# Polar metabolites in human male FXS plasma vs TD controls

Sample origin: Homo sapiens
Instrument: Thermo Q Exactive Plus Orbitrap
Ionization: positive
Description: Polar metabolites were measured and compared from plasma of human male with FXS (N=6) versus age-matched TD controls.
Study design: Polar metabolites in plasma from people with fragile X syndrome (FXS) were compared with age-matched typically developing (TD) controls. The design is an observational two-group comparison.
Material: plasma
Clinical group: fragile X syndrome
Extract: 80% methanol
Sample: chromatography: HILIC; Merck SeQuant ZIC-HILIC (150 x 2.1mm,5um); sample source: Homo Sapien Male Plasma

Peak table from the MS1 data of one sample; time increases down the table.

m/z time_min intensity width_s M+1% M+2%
296.045 6.53 5.8e4 17 - -
101.071 6.56 1.2e5 59 - -
184.144 6.56 8.5e4 70 - -
188.139 6.56 5.9e4 11 - -
117.067 6.58 1.8e5 9 - -
138.066 6.58 1.2e5 74 - -
212.085 6.58 9.9e4 19 - -
242.113 6.58 8.0e4 26 - -
203.102 6.58 7.9e4 10 - -
220.040 6.58 6.9e4 11 - -
313.175 6.58 6.6e4 42 - -
164.082 6.58 6.6e4 17 - -
216.170 6.58 5.7e4 16 - -
292.186 6.58 5.4e4 11 - -
151.097 6.61 1.1e5 36 - -
169.133 6.61 8.1e4 43 - -
186.124 6.63 4.4e5 213 - -
235.080 6.63 1.8e5 36 - -
189.159 6.63 1.3e5 24 - -
278.247 6.63 1.0e5 49 - -
106.099 6.63 9.6e4 47 - -
167.118 6.63 9.5e4 74 - -
179.081 6.63 5.7e4 7 - -
160.034 6.65 4.1e5 17 - -
130.123 6.65 3.9e5 69 - -
116.083 6.65 3.9e5 10 - -
85.076 6.65 3.4e5 84 - -
116.056 6.65 2.2e5 11 - -
283.132 6.65 1.9e5 16 - -
232.040 6.65 1.8e5 34 - -
252.048 6.65 1.7e5 7 - -
176.118 6.65 1.6e5 6 - -
143.154 6.65 1.5e5 97 - -
193.097 6.65 1.5e5 54 - -
197.128 6.65 1.4e5 59 - -
313.018 6.65 1.3e5 21 - -
157.045 6.65 1.1e5 7 - -
209.092 6.65 9.5e4 33 - -
209.149 6.65 9.2e4 34 - -
117.139 6.65 8.0e4 24 - -
